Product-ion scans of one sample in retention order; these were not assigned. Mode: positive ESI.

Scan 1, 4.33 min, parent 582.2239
184.073 = 6
312.949 = 7
312.989 = 12
326.965 = 100
328.979 = 12
330.994 = 6
372.951 = 7
372.988 = 12
386.967 = 78
388.969 = 8
400.987 = 54
401.018 = 67
403.031 = 14
415.032 = 5
415.092 = 6
445.080 = 14
460.949 = 10
461.020 = 19
505.085 = 7
505.139 = 24
564.430 = 8
582.219 = 22

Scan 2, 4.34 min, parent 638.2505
372.989 = 23
386.969 = 100
388.985 = 9
402.965 = 7
433.044 = 10
493.104 = 7
597.409 = 8
603.214 = 5
621.229 = 5
621.309 = 9
638.251 = 20

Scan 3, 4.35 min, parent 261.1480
88.112 = 6
98.976 = 100
99.977 = 22
139.006 = 14
140.002 = 67
141.003 = 29
141.019 = 7
141.036 = 36
158.994 = 29
159.025 = 8
159.035 = 37
160.003 = 29
160.037 = 42
201.063 = 28
201.098 = 41
220.052 = 18
220.086 = 18

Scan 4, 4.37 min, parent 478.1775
73.048 = 5
88.113 = 32
207.032 = 31
221.084 = 28
223.064 = 31
265.021 = 8
266.999 = 36
281.052 = 98
297.082 = 39
355.070 = 93
371.101 = 100
461.150 = 4
478.178 = 35

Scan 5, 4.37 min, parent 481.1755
207.037 = 9
208.032 = 10
209.030 = 13
223.078 = 9
224.081 = 9
225.061 = 11
268.003 = 10
268.994 = 17
269.998 = 15
282.050 = 22
283.049 = 31
284.051 = 38
298.087 = 12
299.075 = 13
300.079 = 18
356.068 = 19
357.064 = 27
358.069 = 69
372.103 = 25
373.099 = 33
374.100 = 100
481.177 = 57

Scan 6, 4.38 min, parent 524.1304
104.111 = 15
184.073 = 29
223.074 = 15
312.948 = 23
326.966 = 37
370.936 = 19
372.988 = 49
386.971 = 100
400.986 = 16
401.982 = 21
402.989 = 37
415.035 = 16
447.056 = 57
460.958 = 19
461.948 = 23
489.058 = 31
489.085 = 20
506.366 = 28
507.119 = 26
507.141 = 14
521.954 = 20
524.137 = 56

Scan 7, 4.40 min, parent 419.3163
85.102 = 14
127.146 = 12
149.022 = 100
171.919 = 14
192.983 = 7
257.006 = 4
275.155 = 13
293.173 = 27
326.970 = 66
344.969 = 10
386.968 = 10
400.982 = 16

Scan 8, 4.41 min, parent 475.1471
312.984 = 19
326.965 = 100
328.975 = 6
401.000 = 6
402.954 = 5
415.065 = 5
415.090 = 5
415.267 = 18
433.101 = 8

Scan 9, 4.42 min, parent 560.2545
83.087 = 4
100.113 = 56
268.975 = 10
270.995 = 6
289.005 = 11
313.977 = 3
326.970 = 3
500.097 = 26
519.336 = 3
543.267 = 2
560.255 = 100

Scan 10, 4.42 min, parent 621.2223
279.114 = 4
326.969 = 5
372.988 = 21
386.965 = 100
388.984 = 5
431.032 = 6
433.040 = 16
446.938 = 6
460.947 = 5
509.178 = 19
560.970 = 9
561.171 = 6
565.258 = 12
621.219 = 5

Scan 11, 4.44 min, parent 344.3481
98.985 = 6
133.088 = 1
152.061 = 3
174.992 = 4
215.025 = 2
251.004 = 2
251.045 = 2
327.008 = 10
327.080 = 33
327.199 = 5
344.350 = 100

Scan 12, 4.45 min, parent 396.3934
59.063 = 100
338.347 = 18
396.396 = 77

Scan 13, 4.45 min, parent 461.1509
73.050 = 5
252.989 = 6
268.156 = 10
268.977 = 26
268.997 = 13
269.979 = 100
271.976 = 10
271.993 = 6
290.004 = 13
312.949 = 7
326.968 = 54
336.891 = 14
355.062 = 33
360.080 = 11
370.930 = 11
371.103 = 8
374.087 = 15
384.128 = 34
386.966 = 91
400.986 = 27
401.099 = 16
444.176 = 33

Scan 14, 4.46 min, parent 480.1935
88.114 = 18
89.116 = 8
207.029 = 15
209.032 = 17
221.084 = 15
222.087 = 9
223.070 = 28
225.062 = 17
267.001 = 19
267.999 = 12
268.998 = 19
281.051 = 28
282.052 = 17
283.050 = 57
297.080 = 12
299.082 = 23
355.073 = 12
356.069 = 10
357.068 = 78
371.100 = 19
372.102 = 16
373.100 = 100

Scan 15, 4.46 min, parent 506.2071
88.109 = 9
88.117 = 61
116.143 = 33
268.975 = 46
270.981 = 100
288.996 = 64
324.992 = 8
326.986 = 34
341.014 = 82
360.319 = 9
429.149 = 10
433.123 = 29

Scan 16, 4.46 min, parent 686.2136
252.984 = 12
268.977 = 15
270.988 = 4
446.951 = 7
446.974 = 44
460.947 = 100
462.975 = 5
476.978 = 4
506.978 = 13
507.012 = 7
507.033 = 5
507.054 = 6
518.943 = 8
520.954 = 56
520.993 = 6
525.004 = 7
549.068 = 23
609.137 = 14
627.083 = 5
645.268 = 6
686.223 = 13

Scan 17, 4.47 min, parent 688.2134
266.998 = 35
355.070 = 46
371.101 = 39
429.086 = 58
432.922 = 21
446.939 = 57
448.937 = 24
448.970 = 51
460.951 = 52
461.946 = 25
462.947 = 100
503.305 = 20
506.947 = 20
506.967 = 47
508.983 = 31
509.020 = 25
520.947 = 85
521.964 = 19
522.946 = 57
551.051 = 19
551.078 = 22
611.135 = 21

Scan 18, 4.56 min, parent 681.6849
344.350 = 11
453.122 = 4
509.182 = 18
565.240 = 8
621.308 = 100

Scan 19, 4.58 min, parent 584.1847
298.929 = 7
312.954 = 16
312.986 = 21
313.018 = 8
326.965 = 37
372.992 = 89
384.949 = 7
385.232 = 10
386.969 = 100
388.962 = 27
400.984 = 27
401.017 = 7
402.995 = 12
405.011 = 13
417.050 = 7
447.043 = 34
461.016 = 9
461.035 = 14
463.037 = 11
507.096 = 38
549.143 = 7
584.187 = 41

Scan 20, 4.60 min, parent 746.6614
125.106 = 5
126.107 = 8
184.075 = 4
270.989 = 6
326.969 = 6
356.352 = 6
360.324 = 37
409.327 = 100
522.945 = 10
644.288 = 5
746.659 = 19

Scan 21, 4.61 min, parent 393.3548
71.088 = 1
99.065 = 1
114.139 = 1
149.023 = 19
150.027 = 18
151.028 = 13
167.034 = 2
168.035 = 2
169.038 = 2
281.163 = 2
319.323 = 1
375.347 = 2
393.355 = 100

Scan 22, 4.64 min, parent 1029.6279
621.309 = 19
622.310 = 31
638.339 = 7
639.341 = 10
643.292 = 100
1029.627 = 51

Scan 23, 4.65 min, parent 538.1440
147.064 = 5
207.032 = 32
223.063 = 56
265.022 = 5
281.051 = 100
297.080 = 14
299.061 = 10
326.964 = 8
341.023 = 4
386.970 = 13
400.983 = 12
415.038 = 8
503.112 = 25
521.117 = 79
538.146 = 40

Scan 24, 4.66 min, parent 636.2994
59.065 = 5
326.969 = 69
328.971 = 14
328.989 = 12
330.986 = 13
344.968 = 8
346.996 = 26
376.977 = 5
386.965 = 100
387.967 = 29
400.986 = 5
401.027 = 8
401.984 = 17
402.952 = 29
414.990 = 10
429.376 = 5
491.084 = 8
522.968 = 38
576.029 = 12
619.263 = 22
621.319 = 26
636.294 = 50

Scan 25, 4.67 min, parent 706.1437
223.062 = 28
282.051 = 33
343.019 = 49
356.069 = 32
357.068 = 100
358.069 = 42
359.057 = 30
371.101 = 32
372.106 = 43
373.097 = 71
374.096 = 40
375.096 = 56
431.087 = 65
433.087 = 62
447.121 = 67
449.113 = 53
568.970 = 38
580.952 = 31
582.952 = 87
596.938 = 43
646.301 = 64
671.184 = 28

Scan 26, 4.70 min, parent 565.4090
223.051 = 27
271.206 = 5
279.114 = 13
335.177 = 10
397.061 = 5
413.325 = 8
431.338 = 5
453.121 = 28
509.185 = 100
565.412 = 6

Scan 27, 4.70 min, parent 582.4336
129.054 = 10
147.065 = 6
267.266 = 6
326.964 = 6
386.968 = 100
388.985 = 5
403.002 = 46
413.325 = 78
416.975 = 13
431.027 = 5
431.336 = 73
453.118 = 5
463.055 = 7
505.103 = 61
547.406 = 7
565.160 = 6
565.245 = 36
565.411 = 67
582.437 = 25

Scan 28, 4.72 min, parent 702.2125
207.031 = 7
223.063 = 19
266.999 = 19
281.051 = 26
297.081 = 12
315.092 = 4
341.017 = 41
355.070 = 80
371.102 = 70
429.089 = 57
445.120 = 54
519.137 = 4
644.295 = 8
667.172 = 19
702.212 = 100

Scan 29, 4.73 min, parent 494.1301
298.935 = 17
312.951 = 38
326.965 = 28
370.933 = 13
372.990 = 100
375.016 = 7
386.968 = 90
417.042 = 4
447.972 = 5
477.102 = 11

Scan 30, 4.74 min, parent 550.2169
326.966 = 100
328.984 = 14
344.979 = 9
346.992 = 7
371.027 = 5
389.038 = 6
431.088 = 13
473.132 = 8
550.217 = 10

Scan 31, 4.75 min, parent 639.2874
223.052 = 5
279.115 = 5
335.177 = 5
336.182 = 6
453.123 = 6
454.126 = 8
509.185 = 14
510.189 = 31
565.248 = 6
566.252 = 30
621.311 = 4
622.313 = 100

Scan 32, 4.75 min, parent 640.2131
510.188 = 11
511.190 = 18
566.251 = 5
567.253 = 15
622.312 = 7
623.316 = 100

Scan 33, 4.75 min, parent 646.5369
253.196 = 11
254.199 = 8
271.204 = 11
307.245 = 6
325.256 = 5
335.236 = 8
341.242 = 4
353.245 = 79
371.259 = 88
389.268 = 100
611.506 = 8
628.321 = 8
629.526 = 9
646.543 = 51

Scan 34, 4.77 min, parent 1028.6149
509.184 = 5
565.246 = 9
621.310 = 100
638.336 = 33
1028.611 = 13

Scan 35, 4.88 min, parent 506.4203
88.114 = 7
312.987 = 14
326.966 = 100
328.983 = 10
331.000 = 6
373.042 = 8
433.103 = 9
506.418 = 9

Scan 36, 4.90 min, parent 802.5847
184.074 = 22
784.582 = 75
802.590 = 100

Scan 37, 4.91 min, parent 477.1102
59.064 = 33
294.903 = 9
298.938 = 30
312.949 = 29
326.969 = 45
327.983 = 10
328.965 = 17
330.007 = 10
372.983 = 40
373.008 = 19
375.008 = 11
384.947 = 8
386.971 = 100
400.975 = 11
400.995 = 8
417.044 = 42
428.331 = 14
460.273 = 25
460.951 = 9
460.996 = 15
475.009 = 13
477.107 = 9

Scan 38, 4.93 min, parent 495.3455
153.053 = 4
298.933 = 4
299.935 = 8
312.951 = 10
313.952 = 23
326.964 = 6
327.967 = 15
371.939 = 11
372.990 = 11
373.990 = 57
376.007 = 5
385.953 = 2
386.967 = 12
387.971 = 48
388.966 = 2
413.268 = 51
418.051 = 22
419.352 = 23
436.071 = 3
478.114 = 16
495.351 = 100

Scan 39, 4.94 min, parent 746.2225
252.983 = 4
268.981 = 7
312.985 = 11
326.967 = 16
355.068 = 10
429.089 = 4
460.953 = 13
462.951 = 10
506.976 = 30
520.953 = 100
521.953 = 4
522.947 = 7
522.975 = 4
534.982 = 5
566.977 = 13
567.035 = 7
580.957 = 37
594.934 = 5
609.085 = 10
669.134 = 7
746.213 = 90

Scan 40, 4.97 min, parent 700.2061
252.983 = 10
268.979 = 7
270.991 = 7
307.120 = 7
386.969 = 25
388.964 = 10
432.920 = 10
434.990 = 34
446.934 = 18
446.970 = 42
447.970 = 10
448.968 = 36
460.950 = 65
462.953 = 15
477.000 = 16
492.990 = 13
506.974 = 14
507.018 = 8
520.952 = 39
563.071 = 27
623.134 = 9
700.215 = 100

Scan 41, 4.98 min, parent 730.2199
184.072 = 9
252.986 = 14
254.994 = 9
268.973 = 12
268.991 = 9
326.968 = 16
432.920 = 10
446.932 = 25
446.981 = 12
448.968 = 10
460.952 = 70
462.952 = 20
475.000 = 16
506.973 = 64
508.985 = 13
520.951 = 100
522.949 = 17
534.970 = 16
549.004 = 10
551.040 = 14
580.952 = 17
713.401 = 13

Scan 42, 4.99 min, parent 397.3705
67.060 = 11
73.048 = 5
88.110 = 5
113.060 = 40
131.071 = 8
155.028 = 33
173.044 = 28
192.983 = 14
216.945 = 16
252.985 = 49
254.959 = 8
266.995 = 53
285.169 = 48
313.243 = 11
327.034 = 4
327.050 = 9
352.354 = 24
355.320 = 100

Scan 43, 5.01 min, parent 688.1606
223.062 = 8
252.988 = 7
281.051 = 11
326.964 = 19
341.014 = 7
355.075 = 13
371.114 = 7
400.973 = 11
400.991 = 18
415.035 = 9
431.065 = 14
460.952 = 18
489.057 = 12
503.290 = 9
505.089 = 26
520.937 = 11
520.960 = 17
549.016 = 14
637.083 = 17
637.123 = 7
653.123 = 43
688.162 = 100

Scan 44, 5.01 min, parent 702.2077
184.076 = 18
252.985 = 10
341.020 = 12
355.070 = 24
371.103 = 13
446.931 = 20
446.964 = 11
448.931 = 9
448.978 = 16
449.980 = 11
450.963 = 13
460.953 = 34
462.952 = 14
506.975 = 55
508.972 = 13
520.956 = 53
520.984 = 15
522.956 = 14
551.034 = 12
667.115 = 15
685.118 = 16
702.207 = 100

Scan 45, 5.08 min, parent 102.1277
58.069 = 2
60.048 = 30
60.085 = 36
102.130 = 100

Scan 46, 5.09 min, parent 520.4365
88.114 = 9
184.075 = 5
312.985 = 4
326.964 = 100
328.962 = 6
328.982 = 7
331.003 = 4
340.981 = 21
341.024 = 19
357.012 = 11
359.025 = 8
386.968 = 5
387.967 = 5
401.074 = 9
443.125 = 18
461.124 = 4
502.349 = 6
503.176 = 18
520.438 = 7

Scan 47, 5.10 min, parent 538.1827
221.084 = 7
266.998 = 27
281.053 = 25
341.018 = 32
355.069 = 100
357.084 = 12
429.089 = 39
431.109 = 4
538.179 = 47

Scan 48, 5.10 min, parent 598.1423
147.066 = 14
207.031 = 9
223.060 = 16
267.007 = 7
281.050 = 79
297.086 = 24
341.027 = 29
355.069 = 35
386.980 = 12
388.952 = 9
388.968 = 37
388.982 = 10
400.993 = 11
404.973 = 17
419.013 = 10
475.005 = 35
521.122 = 30
563.064 = 15
579.117 = 15
581.123 = 34
596.235 = 9
598.150 = 100

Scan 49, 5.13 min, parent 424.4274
59.062 = 21
89.057 = 10
133.086 = 23
177.113 = 6
208.176 = 5
239.151 = 100
323.218 = 11
407.320 = 6
407.341 = 48
424.423 = 64

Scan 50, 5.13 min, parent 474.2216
252.942 = 6
252.981 = 13
254.964 = 16
268.979 = 100
270.993 = 39
286.991 = 5
289.006 = 37
313.040 = 9
331.051 = 42
387.147 = 14
414.275 = 15
474.221 = 34

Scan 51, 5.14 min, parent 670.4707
119.086 = 16
328.966 = 11
385.300 = 16
388.960 = 19
388.971 = 17
402.977 = 7
404.957 = 22
446.969 = 31
460.942 = 8
460.964 = 16
461.003 = 10
463.001 = 17
475.002 = 19
475.995 = 16
489.054 = 7
490.991 = 7
501.371 = 14
519.368 = 24
593.154 = 10
653.232 = 14
653.439 = 76
670.466 = 100

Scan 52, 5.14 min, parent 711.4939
59.062 = 2
59.071 = 2
88.113 = 2
386.970 = 11
387.968 = 28
389.994 = 5
402.952 = 5
403.962 = 4
403.982 = 3
413.267 = 3
444.027 = 3
450.033 = 8
450.061 = 1
506.108 = 2
510.084 = 1
510.107 = 6
528.471 = 2
694.300 = 4
711.497 = 100

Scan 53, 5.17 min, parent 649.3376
59.062 = 7
88.112 = 5
88.124 = 4
147.014 = 8
147.118 = 6
326.962 = 11
327.963 = 4
335.037 = 14
356.279 = 3
386.964 = 6
386.977 = 29
400.981 = 5
414.990 = 32
537.220 = 7
562.393 = 64
593.259 = 15
593.301 = 55
649.345 = 100

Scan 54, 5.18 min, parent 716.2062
312.988 = 8
386.965 = 12
446.938 = 18
446.963 = 10
448.977 = 7
460.952 = 100
462.936 = 6
462.954 = 12
506.962 = 7
520.955 = 65
522.945 = 18
534.974 = 32
535.007 = 35
537.016 = 8
566.993 = 8
579.071 = 12
595.004 = 7
637.049 = 15
639.074 = 26
639.130 = 9
699.119 = 8
716.201 = 48

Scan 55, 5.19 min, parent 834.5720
184.072 = 1
293.226 = 3
311.238 = 6
313.274 = 31
385.275 = 6
489.303 = 5
561.305 = 3
623.503 = 3
641.513 = 11
649.518 = 6
834.575 = 100

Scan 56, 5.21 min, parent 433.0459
71.084 = 8
141.158 = 7
149.024 = 8
293.176 = 16
312.971 = 5
326.967 = 79
372.946 = 48
386.967 = 100
386.987 = 6
416.388 = 13

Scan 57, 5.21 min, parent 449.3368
59.063 = 56
326.979 = 4
350.338 = 3
386.973 = 15
388.994 = 7
449.339 = 100

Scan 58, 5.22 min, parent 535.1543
312.992 = 8
327.968 = 17
372.991 = 16
386.970 = 100
400.985 = 18
401.009 = 7
460.949 = 24
460.967 = 12
474.981 = 8
491.069 = 12
535.156 = 8

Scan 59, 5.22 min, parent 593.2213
59.062 = 13
326.959 = 24
327.961 = 5
343.021 = 14
384.955 = 12
400.990 = 3
537.216 = 3
593.218 = 100

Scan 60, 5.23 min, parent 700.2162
252.984 = 7
254.996 = 8
312.986 = 7
386.967 = 36
400.990 = 7
446.930 = 14
446.970 = 61
460.952 = 70
461.030 = 10
462.953 = 8
474.997 = 26
492.993 = 21
506.994 = 7
520.922 = 7
520.954 = 9
521.024 = 17
521.079 = 12
535.007 = 15
563.026 = 7
581.077 = 8
623.164 = 9
700.221 = 100

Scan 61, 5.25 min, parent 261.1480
54.988 = 4
82.999 = 7
88.112 = 5
98.976 = 100
99.980 = 21
101.954 = 9
140.006 = 14
141.000 = 9
141.005 = 7
141.037 = 33
143.066 = 14
158.995 = 24
159.038 = 32
159.994 = 12
201.026 = 8
201.117 = 6
220.056 = 22
242.963 = 12

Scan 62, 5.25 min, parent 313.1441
65.042 = 5
91.055 = 83
102.095 = 7
149.021 = 100
181.088 = 15
205.086 = 23
252.946 = 6
310.977 = 4
313.141 = 65

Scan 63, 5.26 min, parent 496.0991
184.067 = 7
252.975 = 9
283.177 = 18
312.947 = 10
312.979 = 12
326.961 = 14
356.925 = 23
358.931 = 16
370.937 = 8
372.952 = 57
372.981 = 38
384.950 = 8
386.972 = 100
389.979 = 8
413.261 = 8
418.990 = 8
419.012 = 34
419.047 = 6
432.981 = 31
479.086 = 6
479.482 = 12
496.105 = 12

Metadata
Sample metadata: run type: pooled QC
Data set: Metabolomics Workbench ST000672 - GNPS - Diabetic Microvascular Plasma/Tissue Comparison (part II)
